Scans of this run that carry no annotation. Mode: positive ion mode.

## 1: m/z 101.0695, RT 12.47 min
(82.9371, 5); (88.0751, 4); (98.0086, 10); (101.0710, 100)

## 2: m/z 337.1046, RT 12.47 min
(119.0737, 9); (133.9730, 10); (135.1122, 8); (140.0683, 10); (161.0234, 8); (162.9052, 21); (179.1835, 11); (190.8941, 8); (208.9110, 5); (210.0124, 7); (218.9059, 8); (230.8756, 7); (240.8622, 11); (277.2107, 9); (280.9053, 5); (290.8448, 10); (292.8517, 6); (295.7398, 9); (296.3249, 10); (298.8553, 8); (314.0006, 7); (329.8884, 8); (335.1502, 12); (335.2209, 11); (337.1036, 100)

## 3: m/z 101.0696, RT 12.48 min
(89.0004, 4); (98.0064, 17); (99.0063, 5); (101.0696, 100)

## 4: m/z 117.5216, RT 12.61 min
(94.9402, 100)

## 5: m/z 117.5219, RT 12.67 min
(94.9341, 73); (112.9522, 77); (115.9602, 100)

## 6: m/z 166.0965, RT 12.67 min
(80.9505, 30); (108.0787, 22); (121.0776, 22); (124.0854, 100); (125.0648, 13); (130.9727, 26); (138.1062, 22); (148.0823, 34); (149.0794, 14); (150.0619, 22); (150.0882, 36)

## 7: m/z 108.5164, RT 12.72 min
(88.0027, 56); (88.0220, 50); (89.0000, 46); (97.0104, 79); (98.0069, 100)

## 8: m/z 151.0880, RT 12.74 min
(82.9432, 11); (107.0594, 16); (110.0772, 45); (111.0352, 13); (122.0687, 15); (123.0877, 26); (124.0824, 18); (133.0756, 9); (133.9268, 18); (151.0865, 100)

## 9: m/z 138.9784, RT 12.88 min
(78.9290, 57); (97.0721, 34); (111.0543, 57); (117.9770, 63); (119.9584, 100); (126.9697, 89); (138.9801, 69)

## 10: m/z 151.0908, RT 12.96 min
(108.9044, 24); (110.0622, 86); (116.9703, 24); (121.0612, 29); (124.0862, 100); (133.0704, 37); (133.9240, 25); (134.0740, 83); (135.0858, 19)

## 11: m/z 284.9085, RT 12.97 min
(98.0996, 10); (126.9661, 11); (136.9649, 11); (148.9494, 14); (186.0910, 10); (197.0497, 11); (210.8864, 11); (212.8665, 12); (217.9037, 14); (228.8917, 40); (229.8935, 11); (233.8566, 11); (233.9021, 26); (234.9108, 11); (235.8951, 21); (237.7318, 11); (240.8881, 14); (241.8719, 13); (246.9000, 15); (251.9053, 21); (256.8918, 42); (261.8939, 100); (262.0823, 11); (262.8955, 29); (279.9024, 42); (280.8734, 12); (280.9059, 10); (283.2791, 22)

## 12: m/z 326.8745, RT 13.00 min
(90.9755, 9); (115.9655, 20); (116.0716, 13); (118.9632, 9); (123.1165, 9); (158.9612, 11); (210.8803, 18); (228.8919, 14); (230.8909, 11); (233.9007, 20); (238.8823, 12); (243.8856, 11); (245.8740, 11); (251.9120, 9); (253.9093, 11); (258.8781, 9); (259.0978, 8); (261.8929, 100); (271.0919, 9); (278.8390, 15); (279.9026, 65); (280.9048, 17); (281.8966, 28); (283.1287, 11); (284.9042, 18); (286.9063, 12); (302.9197, 10); (325.1546, 11)

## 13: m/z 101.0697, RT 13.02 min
(82.0623, 3); (88.9998, 13); (98.0071, 6); (101.0699, 100)

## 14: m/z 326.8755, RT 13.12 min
(90.9762, 37); (152.8314, 10); (158.9613, 11); (210.8853, 16); (217.8607, 11); (228.8888, 12); (230.8906, 17); (232.8663, 16); (233.8968, 41); (234.8965, 10); (238.8751, 14); (243.8852, 39); (246.1719, 12); (251.9061, 16); (256.8948, 13); (261.8483, 10); (261.8926, 55); (263.8850, 12); (265.8923, 10); (266.1189, 11); (279.9056, 100); (281.9007, 22); (284.9087, 14); (285.1082, 10); (297.1069, 16); (311.1322, 13); (312.2805, 11); (325.1506, 12)

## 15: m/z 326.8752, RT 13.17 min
(90.9781, 30); (116.9660, 15); (158.9670, 30); (176.0745, 16); (184.8855, 14); (208.9074, 11); (210.8816, 11); (222.8396, 13); (222.8654, 11); (228.0410, 10); (228.8900, 27); (230.8838, 11); (233.8990, 22); (234.8932, 26); (237.2699, 13); (240.0583, 11); (241.8702, 12); (261.8953, 100); (262.8972, 12); (263.8888, 30); (269.1194, 14); (271.2166, 14); (279.9070, 50); (281.9053, 41); (282.9009, 12); (284.8982, 15); (285.1191, 11); (287.9104, 12)

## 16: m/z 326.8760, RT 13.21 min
(90.9596, 10); (90.9775, 13); (113.0796, 11); (150.0556, 12); (154.0777, 9); (158.9641, 22); (185.8134, 14); (190.8999, 12); (210.8806, 12); (212.8723, 10); (215.8853, 9); (220.8626, 14); (227.0924, 10); (228.8965, 10); (233.9010, 19); (238.8786, 17); (239.0704, 20); (251.9159, 28); (256.8748, 11); (261.8586, 10); (261.8913, 100); (263.8829, 10); (279.9062, 44); (281.8930, 10); (283.2804, 11); (284.9052, 24); (285.9079, 16); (303.9226, 10)

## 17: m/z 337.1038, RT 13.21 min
(121.0609, 5); (165.0508, 8); (170.1532, 5); (173.0408, 5); (178.0828, 8); (219.1267, 6); (256.9102, 5); (259.0364, 9); (261.0604, 4); (275.1963, 5); (278.1343, 8); (278.8981, 5); (294.1746, 9); (311.8241, 5); (320.1658, 8); (335.1925, 14); (337.1046, 100)

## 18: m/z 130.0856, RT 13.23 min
(84.0779, 36); (87.0919, 13); (111.0132, 23); (118.9492, 9); (118.9666, 36); (120.0245, 58); (130.0871, 100)

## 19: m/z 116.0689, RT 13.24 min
(74.9384, 7); (116.0705, 100)

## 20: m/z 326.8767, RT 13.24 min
(90.9768, 9); (118.9690, 13); (158.9596, 23); (184.8969, 17); (186.8755, 10); (188.9580, 11); (203.0385, 9); (220.8806, 10); (224.0441, 9); (228.8891, 15); (230.8762, 12); (234.8977, 10); (251.8990, 13); (256.8841, 9); (259.0889, 11); (260.7202, 10); (261.8937, 100); (263.8914, 13); (279.8981, 26); (280.8997, 17); (281.9014, 18); (282.9041, 10); (284.8329, 13); (284.9098, 18); (286.8337, 9); (286.9096, 23); (297.1312, 10); (303.9131, 14)

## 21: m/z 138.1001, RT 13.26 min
(85.0434, 9); (97.0660, 10); (97.0774, 11); (98.0703, 11); (116.9714, 20); (118.9661, 9); (119.0574, 11); (119.9466, 9); (138.0997, 100)

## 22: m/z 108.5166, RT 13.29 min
(88.0030, 27); (92.0494, 30); (108.5168, 100)

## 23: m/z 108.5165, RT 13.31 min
(87.9984, 100); (98.5067, 67); (99.5118, 89); (108.5168, 72)

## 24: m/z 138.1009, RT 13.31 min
(82.0641, 11); (107.9736, 10); (121.0389, 10); (126.9477, 9); (138.1021, 100)

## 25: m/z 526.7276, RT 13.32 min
(90.9723, 5); (107.9658, 5); (158.8254, 8); (177.0063, 6); (184.8893, 5); (188.9126, 6); (190.8993, 100); (192.8993, 6); (208.9091, 15); (210.9536, 4); (223.8858, 5); (229.1570, 8); (288.8492, 6); (294.8693, 6); (315.9586, 5); (342.7678, 5); (356.9502, 8); (376.1586, 5); (381.2205, 4); (392.7889, 5); (418.9417, 5); (478.7349, 6); (479.8065, 6); (479.9716, 6); (485.0916, 6); (489.0847, 5); (506.7000, 4)

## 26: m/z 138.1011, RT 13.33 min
(80.9368, 4); (81.0548, 5); (98.0635, 6); (109.0985, 6); (113.0693, 6); (115.9606, 5); (116.9680, 17); (120.0769, 3); (138.1004, 100)

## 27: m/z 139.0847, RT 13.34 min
(96.0713, 26); (111.0918, 17); (114.0860, 47); (116.9697, 100); (118.9682, 30); (135.9717, 35)

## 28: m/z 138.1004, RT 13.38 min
(116.9695, 7); (118.9679, 15); (120.0439, 7); (121.9533, 7); (122.0782, 7); (138.1018, 100)

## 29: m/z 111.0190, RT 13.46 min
(84.0181, 4); (84.9452, 8); (88.0032, 37); (89.9947, 7); (97.0092, 100); (97.0415, 8); (98.0086, 7); (99.0054, 5); (100.0132, 21); (101.0100, 12); (106.0127, 51); (106.9953, 5); (107.0144, 6); (109.0163, 12); (111.0186, 9)

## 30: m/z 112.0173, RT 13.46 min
(78.9984, 4); (86.0610, 4); (88.0044, 40); (89.0004, 6); (89.1182, 7); (92.9039, 5); (92.9344, 4); (96.9639, 10); (97.0088, 100); (98.0059, 21); (98.9970, 8); (100.0118, 26); (101.0084, 6); (102.0095, 5); (106.0128, 45); (107.0104, 20); (108.0147, 6); (109.0168, 28); (109.9005, 4); (110.0134, 7)

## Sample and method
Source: Citrus sinensis
Mass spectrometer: maXis 4G
Preparation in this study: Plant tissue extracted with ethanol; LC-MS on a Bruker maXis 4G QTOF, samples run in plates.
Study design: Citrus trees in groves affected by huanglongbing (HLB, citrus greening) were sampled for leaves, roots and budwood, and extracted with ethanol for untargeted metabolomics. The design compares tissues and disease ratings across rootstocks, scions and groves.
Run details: health: Sick; strain: Parson Brown; material: Roots; hlb disease rating: 3; genotype: rootstock: Sour Orange
Study: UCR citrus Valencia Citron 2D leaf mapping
